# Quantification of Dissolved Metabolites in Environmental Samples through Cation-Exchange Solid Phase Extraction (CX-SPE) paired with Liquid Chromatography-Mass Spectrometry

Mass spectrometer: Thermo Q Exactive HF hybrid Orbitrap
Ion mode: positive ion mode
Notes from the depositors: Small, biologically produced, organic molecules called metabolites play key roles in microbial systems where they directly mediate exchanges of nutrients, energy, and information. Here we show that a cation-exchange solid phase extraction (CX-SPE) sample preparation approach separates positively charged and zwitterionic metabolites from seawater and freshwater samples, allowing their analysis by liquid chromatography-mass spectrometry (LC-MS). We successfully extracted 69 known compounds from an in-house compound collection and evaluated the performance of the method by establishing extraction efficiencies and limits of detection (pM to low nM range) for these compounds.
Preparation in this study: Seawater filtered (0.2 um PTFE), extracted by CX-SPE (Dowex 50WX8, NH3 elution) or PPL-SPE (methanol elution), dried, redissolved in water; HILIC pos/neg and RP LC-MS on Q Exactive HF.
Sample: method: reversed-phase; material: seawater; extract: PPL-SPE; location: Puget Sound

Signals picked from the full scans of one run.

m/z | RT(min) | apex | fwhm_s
334.748 | 0.67 | 2.5e5 | 1
338.797 | 0.67 | 2.5e5 | 3
362.724 | 0.68 | 4.8e5 | 2
244.810 | 0.68 | 4.7e5 | 2
614.602 | 0.68 | 4.7e5 | 2
618.596 | 0.68 | 4.5e5 | 1
496.687 | 0.68 | 4.3e5 | 2
596.556 | 0.68 | 3.8e5 | 1
554.646 | 0.68 | 3.0e5 | 2
398.741 | 0.68 | 2.8e5 | 2
676.554 | 0.68 | 2.8e5 | 2
182.856 | 0.68 | 2.7e5 | 2
112.896 | 0.68 | 2.5e5 | 1
495.060 | 0.68 | 1.7e5 | 3
517.672 | 0.69 | 4.9e5 | 1
515.675 | 0.69 | 4.5e5 | 2
455.719 | 0.69 | 4.3e5 | 2
428.714 | 0.69 | 4.2e5 | 1
626.628 | 0.69 | 3.9e5 | 1
224.865 | 0.69 | 3.8e5 | 2
575.630 | 0.69 | 3.5e5 | 1
328.802 | 0.69 | 2.8e5 | 1
340.782 | 0.69 | 2.5e5 | 1
551.022 | 0.69 | 1.8e5 | 2
250.843 | 0.69 | 4.7e5 | 2
252.046 | 0.69 | 4.4e5 | 3
518.742 | 0.69 | 3.8e5 | 1
250.051 | 0.69 | 3.8e5 | 4
576.701 | 0.69 | 3.7e5 | 1
278.893 | 0.69 | 3.6e5 | 3
152.029 | 0.69 | 2.5e5 | 3
151.073 | 0.69 | 2.4e5 | 2
171.099 | 0.69 | 2.3e5 | 2
174.011 | 0.70 | 4.0e5 | 3
385.748 | 0.70 | 3.1e5 | 2
124.037 | 0.70 | 2.8e5 | 3
213.110 | 0.70 | 2.4e5 | 2
503.663 | 0.70 | 1.5e5 | 2
486.732 | 0.70 | 4.7e5 | 2
542.694 | 0.70 | 4.5e5 | 1
